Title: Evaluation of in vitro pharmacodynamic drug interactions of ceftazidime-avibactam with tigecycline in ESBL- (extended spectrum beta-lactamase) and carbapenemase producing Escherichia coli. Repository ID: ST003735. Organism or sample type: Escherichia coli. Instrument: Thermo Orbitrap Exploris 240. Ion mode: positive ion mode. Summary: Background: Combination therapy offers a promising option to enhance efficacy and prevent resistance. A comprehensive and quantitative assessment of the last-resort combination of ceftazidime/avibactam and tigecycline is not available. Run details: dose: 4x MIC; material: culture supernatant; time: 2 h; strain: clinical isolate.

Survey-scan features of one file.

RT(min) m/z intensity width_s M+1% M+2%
7.91 260.1605 6.6e5 9 - -
7.92 143.1178 1.0e6 6 - -
7.92 305.1341 1.0e6 9 16 -
7.92 778.4082 8.1e5 14 43 -
7.94 405.2131 4.8e6 13 19 2
7.94 245.1495 6.2e5 10 - -
7.95 598.3304 1.2e6 10 33 8
7.95 320.1815 1.2e6 9 15 -
7.95 378.1695 8.1e5 6 - -
7.97 175.1076 2.3e6 3 - -
7.97 879.4559 1.5e6 9 41 12
7.97 674.3502 7.6e5 9 - -
7.97 206.1023 6.4e5 6 - -
7.98 261.1445 8.8e6 5 12 -
7.98 277.1182 3.8e6 6 14 -
7.98 357.2132 3.3e6 9 19 -
7.98 535.2508 2.2e6 6 - -
7.98 346.1973 9.1e5 5 - -
7.98 447.2448 8.9e5 5 20 -
8.00 104.0706 5.1e6 6 5 -
8.00 290.1710 4.0e6 6 11 -
8.00 129.1022 8.1e5 7 - -
8.00 430.1720 6.8e5 8 - -
8.00 70.0638 6.5e5 14 - -
8.00 339.1662 6.4e5 6 - -
8.00 385.2193 5.9e5 15 - -
8.02 217.0819 5.1e6 4 - -
8.02 267.1009 2.2e6 14 13 -
8.02 344.1451 7.9e5 7 - -
8.03 338.0501 1.0e6 11 - -
8.03 187.0716 7.9e5 6 - -
8.03 179.0405 6.3e5 10 - -
8.05 713.0661 1.1e6 10 - -
8.05 711.0692 9.1e5 11 - -
8.05 285.0469 8.5e5 11 - -
8.05 340.0472 7.7e5 11 - -
8.06 201.1234 2.0e6 9 - -
8.06 173.1284 1.4e6 10 12 -
8.06 74.0599 1.4e6 4 - -
8.06 715.0634 8.6e5 11 - -
8.08 187.1131 1.2e6 11 - -
8.09 247.1111 7.8e5 12 13 -
8.11 305.1342 5.9e6 6 13 -
8.11 182.0811 4.7e6 5 - -
8.11 74.0599 9.7e5 7 - -
8.11 182.0481 7.2e5 5 - -
8.12 277.0851 4.3e6 6 11 5
8.12 229.1182 1.0e6 9 12 -
8.12 463.1855 8.7e5 6 21 -
8.12 424.2078 8.2e5 7 23 -
8.12 227.1390 8.1e5 19 - -
8.14 344.1815 7.5e6 8 15 -
8.14 185.0920 1.5e6 6 11 12
8.14 359.2652 1.4e6 6 18 -
8.15 182.0811 4.7e6 5 - -
8.15 257.1495 4.1e6 11 12 -
8.15 263.1388 3.5e6 11 16 -
8.15 211.1441 1.1e6 12 13 -
8.15 241.1546 9.9e5 14 - -
8.15 239.1390 9.4e5 11 16 -
8.15 258.1083 8.1e5 5 26 -
8.15 447.2448 8.1e5 6 - -
8.15 281.1494 6.8e5 9 18 -
8.17 269.1607 8.0e6 6 11 3
8.17 261.1444 7.4e6 5 - -
8.17 118.0861 7.4e6 6 - -
8.17 86.0963 5.8e6 6 - -
8.17 174.0872 4.0e6 6 - -
8.17 230.1498 3.9e6 6 9 -
8.17 130.0498 3.6e6 9 6 -
8.17 253.1182 2.5e6 5 14 -
8.17 205.0640 1.4e6 5 - -
8.17 401.2869 1.4e6 6 20 -
8.17 169.0971 1.4e6 6 - -
8.17 199.1076 1.3e6 8 13 -
8.17 267.1086 1.1e6 5 14 -
8.17 225.1233 1.1e6 12 17 -
8.17 531.2770 1.0e6 6 30 -
8.17 336.1587 1.0e6 5 - -
8.17 291.1338 1.0e6 10 - -
8.17 148.0604 1.0e6 9 - -
8.17 197.1284 8.9e5 10 - -
8.17 292.1291 8.3e5 8 17 -
8.17 102.0549 7.7e5 8 - -
8.17 322.1395 7.5e5 6 - -
8.17 305.1131 7.5e5 6 - -
8.17 223.0746 6.9e5 4 - -
8.17 295.1650 6.5e5 10 12 -
8.17 527.2821 6.4e5 5 21 -
8.17 127.0501 6.3e5 10 - -
8.18 291.0974 1.3e6 6 - -
8.18 410.2034 1.2e6 4 - -
8.18 171.0764 8.4e5 6 - -
8.22 162.9977 5.7e6 4 - -
8.22 184.9797 3.4e6 4 - -
8.22 299.9597 1.8e6 3 - -
8.22 297.1896 1.6e6 3 - -
8.22 242.9383 1.4e6 3 - -
8.22 279.1313 1.2e6 4 19 -
8.22 319.1715 1.1e6 3 - -
8.22 265.1158 9.3e5 4 - -
8.22 233.0871 7.7e5 3 - -
8.22 301.9567 6.7e5 3 - -
8.22 392.7956 6.6e5 3 - -
8.22 263.0978 6.5e5 4 - -
8.22 575.2407 6.3e5 3 - -
8.23 174.0137 8.1e6 5 5 -
8.23 309.9885 2.7e6 6 9 -
8.23 614.8179 2.5e6 8 10 66
8.23 682.8052 1.9e6 8 - -
8.23 242.0011 1.1e6 5 - -
8.23 320.9545 8.0e5 4 - -
8.23 445.9636 7.4e5 5 - -
8.23 388.9421 7.0e5 4 - -
8.23 513.9508 6.9e5 5 - -
8.23 456.9294 6.2e5 4 - -
8.25 760.8213 2.8e6 6 13 31
8.25 64.0157 2.1e6 5 - -
8.25 818.7800 9.9e5 7 18 62
8.25 752.7894 8.9e5 7 13 21
8.25 896.7960 6.8e5 6 27 23
8.26 556.8595 7.3e6 7 8 31
8.26 294.9388 4.0e6 7 5 -
8.26 692.8340 3.9e6 7 11 35
8.26 770.8501 3.1e6 6 14 -
8.26 284.9100 1.2e6 9 - -
8.26 684.8021 1.2e6 8 13 19
8.26 210.0501 6.9e5 9 - -
8.26 312.0406 6.9e5 7 - -
8.26 194.0222 6.3e5 8 - -
8.26 298.0248 6.0e5 7 - -
8.28 352.8975 7.3e6 8 5 33
8.28 634.8756 7.1e6 6 11 4
8.28 624.8467 5.6e6 7 9 33
8.28 702.8628 4.6e6 6 15 4
8.28 160.0344 3.5e6 9 - -
8.28 828.8088 1.9e6 6 23 30
8.28 838.8373 1.7e6 6 - -
8.28 296.0092 1.4e6 7 - -
8.28 750.7925 1.4e6 7 - -
8.28 162.0501 1.3e6 8 - -
8.29 176.0657 1.9e6 9 - -
8.29 226.9440 7.0e5 6 - -
8.32 82.9448 6.9e6 8 - -
8.32 478.8435 3.5e6 9 - -
8.32 480.8404 2.4e6 9 - -
8.32 548.8276 2.0e6 9 - -
8.32 672.7764 1.1e6 9 - -
8.32 674.7733 1.0e6 9 - -
8.34 410.8562 5.1e6 10 - -
8.34 412.8532 3.2e6 10 - -
8.34 402.8244 3.0e6 7 - -
8.34 400.8274 3.0e6 7 - -
8.34 342.8686 2.9e6 6 - -
8.34 327.0902 2.5e6 5 8 -
8.34 468.8147 2.1e6 6 - -
8.34 470.8116 2.0e6 6 - -
8.34 344.8657 1.9e6 6 - -
8.34 536.8019 1.8e6 6 - -
8.34 538.7990 1.6e6 6 - -
8.34 596.7574 1.4e6 5 - -
8.34 606.7861 1.4e6 5 - -
8.34 395.0777 1.3e6 6 - -
8.34 604.7891 1.2e6 9 - -
8.34 664.7448 1.0e6 5 - -
8.34 423.2689 9.4e5 6 - -
8.34 373.0959 7.3e5 5 - -
8.34 594.7604 7.3e5 6 - -
8.34 662.7476 6.7e5 5 - -
8.34 457.2531 6.7e5 6 21 -
8.34 472.8085 6.3e5 6 - -
8.34 319.1714 6.2e5 4 - -
8.35 208.8909 2.3e6 7 - -
8.35 392.7956 1.8e6 7 - -
8.35 390.7985 1.5e6 7 - -
8.35 528.7701 1.5e6 7 - -
8.35 460.7829 1.4e6 6 - -
8.35 458.7859 1.2e6 6 - -
8.35 332.8398 1.1e6 7 - -
8.35 526.7731 1.1e6 7 - -
8.35 334.8369 1.0e6 7 - -
8.35 445.2508 1.0e6 5 19 -
8.35 518.7414 1.0e6 6 - -
8.35 404.8215 9.3e5 7 - -
8.35 586.7286 8.9e5 6 - -
8.35 462.7799 8.5e5 6 - -
8.35 654.7158 8.1e5 5 - -
8.35 530.7670 7.7e5 6 - -
8.35 479.2351 7.2e5 6 20 -
8.35 576.6999 6.6e5 6 - -
8.35 520.7384 6.3e5 6 - -
8.37 82.9448 8.0e6 6 - -
8.37 206.8938 3.2e6 7 - -
8.37 324.8080 1.4e6 7 - -
8.37 385.0489 1.3e6 7 15 34
8.37 450.7542 1.1e6 7 - -
8.37 363.0669 1.0e6 7 10 31
8.37 322.8110 9.9e5 7 - -
8.37 382.7668 9.8e5 7 - -
8.37 508.7127 9.2e5 5 - -
